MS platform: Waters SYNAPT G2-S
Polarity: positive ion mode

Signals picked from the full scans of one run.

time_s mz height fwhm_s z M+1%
693 359.176 2.6e2 31 - -
693 304.300 2.1e2 18 - -
695 783.350 5.0e2 17 - -
695 91.497 4.9e2 19 - -
695 251.093 4.0e2 9 - -
695 295.201 3.4e2 14 - -
695 507.234 3.3e2 18 - -
695 137.002 3.2e2 46 - -
695 542.452 3.1e2 14 - -
695 465.247 2.9e2 27 - -
695 457.280 2.9e2 33 - -
695 213.183 2.5e2 27 - -
695 246.861 2.3e2 17 - -
695 133.969 2.1e2 25 - -
697 662.294 5.9e2 6 - -
697 163.092 5.3e2 43 - -
697 245.877 5.1e2 69 - -
697 314.344 4.1e2 19 - -
697 281.099 3.3e2 22 - -
698 139.105 5.5e2 6 - -
698 163.143 3.1e2 25 - -
700 261.109 5.8e2 29 - -
700 449.267 5.8e2 29 - -
700 250.859 4.1e2 65 - -
700 92.959 2.6e2 13 - -
700 147.111 2.0e2 29 - -
702 179.102 5.3e2 16 - -
702 425.294 5.2e2 11 - -
702 150.096 4.8e2 31 - -
702 441.308 4.5e2 31 - -
702 285.239 4.5e2 33 - -
702 301.072 4.1e2 17 - -
702 195.024 3.6e2 37 - -
702 233.075 3.6e2 14 - -
702 337.238 3.0e2 15 - -
702 128.055 2.5e2 14 - -
702 460.202 2.4e2 27 - -
702 221.149 2.1e2 15 - -
705 179.029 5.5e2 20 - -
705 312.327 5.3e2 43 - -
705 135.075 4.5e2 36 - -
705 265.178 4.0e2 9 - -
705 564.351 3.7e2 14 - -
705 199.145 3.7e2 48 - -
705 356.301 3.6e2 15 - -
705 233.071 3.4e2 24 - -
705 195.026 3.1e2 21 - -
705 241.065 2.7e2 26 - -
705 112.960 2.3e2 22 - -
707 1025.673 5.0e2 8 - -
707 248.861 4.5e2 114 - -
707 181.102 3.5e2 13 - -
707 125.088 3.1e2 50 - -
709 167.014 5.9e2 45 - -
709 373.189 5.9e2 29 - -
709 134.064 4.6e2 22 - -
709 174.143 4.0e2 57 - -
709 145.948 3.6e2 22 - -
709 350.258 3.2e2 24 - -
709 425.268 2.6e2 26 - -
709 614.470 2.1e2 8 - -
711 282.279 4.6e2 15 - -
711 133.095 4.4e2 40 - -
711 659.501 3.9e2 27 - -
711 193.156 3.0e2 23 - -
711 242.882 3.0e2 19 - -
711 411.146 2.3e2 16 - -
713 339.161 6.0e2 13 - -
713 978.429 6.0e2 13 - -
713 818.394 6.0e2 10 1 48
713 77.031 5.9e2 23 - -
713 637.489 4.6e2 17 - -
713 175.145 3.3e2 19 - -
715 235.203 5.4e2 26 - -
715 335.221 4.7e2 24 - -
715 363.254 3.3e2 30 - -
715 217.191 3.2e2 11 - -
715 285.299 2.8e2 17 - -
715 251.198 2.1e2 15 - -
718 263.234 6.1e2 11 - -
718 228.267 4.8e2 32 - -
718 78.992 4.5e2 13 - -
718 453.793 3.7e2 28 - -
718 392.112 2.6e2 26 - -
720 310.312 5.3e2 26 - -
720 93.027 4.9e2 15 - -
722 233.188 5.5e2 11 - -
724 332.332 3.9e2 21 - -
726 83.078 3.7e2 26 - -
726 259.167 3.1e2 15 - -
726 584.507 2.8e2 8 - -
726 230.244 2.4e2 36 - -
728 237.218 6.1e2 30 - -
728 752.619 6.0e2 28 - -
728 95.078 4.6e2 72 - -
728 219.208 3.6e2 34 - -
728 123.085 3.4e2 17 - -
728 223.202 3.3e2 54 - -
728 293.190 2.8e2 21 - -
732 275.196 3.9e2 13 - -
732 261.108 3.6e2 26 - -
732 135.110 3.1e2 23 - -
734 197.124 5.1e2 34 - -
734 262.180 3.7e2 28 - -
734 114.085 3.5e2 23 - -
734 119.079 2.7e2 13 - -
734 132.049 2.5e2 32 - -
736 365.205 3.7e2 21 - -
736 247.238 3.3e2 17 - -
736 158.149 2.9e2 11 - -
738 199.176 4.1e2 34 - -
738 285.238 3.9e2 21 - -
738 97.095 3.5e2 15 - -
738 175.128 2.5e2 26 - -
743 663.448 5.8e2 11 - -
743 723.457 4.3e2 11 - -
743 579.441 4.2e2 11 - -
743 164.113 3.2e2 13 - -
747 245.877 4.9e2 49 - -
747 327.202 3.4e2 32 - -
747 972.763 3.4e2 8 - -
749 229.139 6.0e2 30 - -
749 279.231 5.6e2 62 - -
749 551.519 5.1e2 25 - -
749 91.047 3.8e2 23 - -
749 163.142 3.2e2 21 - -
749 164.077 2.9e2 23 - -
749 476.177 2.5e2 15 - -
751 105.063 4.4e2 35 - -
751 451.180 4.2e2 39 - -
751 299.198 4.0e2 11 - -
751 321.241 3.8e2 41 - -
751 339.348 3.8e2 37 - -
751 442.309 3.4e2 21 - -
751 140.100 2.8e2 19 - -
751 432.285 2.6e2 25 - -
753 281.246 4.5e2 56 - -
753 175.143 3.2e2 21 - -
753 159.111 2.9e2 17 - -
753 612.203 2.8e2 15 - -
756 677.498 4.7e2 22 - -
756 947.769 3.8e2 11 - -
756 356.302 2.8e2 19 - -
758 485.359 6.1e2 17 - -
758 435.259 5.9e2 13 - -
758 840.331 5.0e2 18 - -
758 367.265 4.6e2 89 - -
758 227.124 4.5e2 49 - -
758 703.512 3.6e2 22 - -
758 537.503 3.0e2 17 - -
760 397.277 5.4e2 13 - -
760 397.169 3.8e2 26 - -
760 488.365 3.0e2 11 - -
760 83.078 2.1e2 21 - -
762 597.097 6.1e2 34 - -
762 848.546 4.0e2 20 - -
764 121.094 4.0e2 34 - -
764 706.537 3.8e2 19 - -
764 241.214 3.6e2 47 - -
764 245.225 3.5e2 26 - -
764 146.992 3.5e2 26 - -
765 218.151 6.1e2 49 - -
765 123.110 3.6e2 22 - -
765 745.570 3.4e2 18 - -
769 841.324 5.4e2 28 - -
769 283.078 5.3e2 39 - -
769 121.058 5.3e2 21 - -
769 174.144 4.3e2 22 - -
769 761.594 4.2e2 11 - -
769 804.637 4.0e2 17 - -
769 273.166 3.8e2 19 - -
769 192.144 3.3e2 30 - -
769 399.220 3.1e2 11 - -
771 666.661 6.1e2 43 - -
771 610.202 5.4e2 92 - -
771 158.091 5.0e2 37 - -
771 131.056 4.4e2 30 - -
771 79.990 4.3e2 27 - -
771 248.861 3.2e2 17 - -
771 139.117 3.0e2 24 - -
771 209.149 2.6e2 22 - -
773 142.981 5.8e2 18 - -
773 285.296 4.6e2 52 - -
773 275.236 4.6e2 17 - -
773 286.219 4.3e2 17 - -
773 193.140 4.0e2 29 - -
773 149.126 3.9e2 19 - -
773 197.124 3.8e2 13 - -
775 117.953 5.7e2 62 - -
775 167.982 5.0e2 49 - -
775 805.636 3.0e2 15 - -
777 689.545 5.8e2 13 - -
777 181.120 4.7e2 19 - -
779 121.069 6.1e2 84 - -
779 550.640 5.3e2 17 - -
779 91.498 4.9e2 42 - -
779 373.188 4.6e2 41 - -
779 143.975 4.5e2 99 - -
779 383.282 4.5e2 33 - -
779 138.966 4.4e2 15 - -
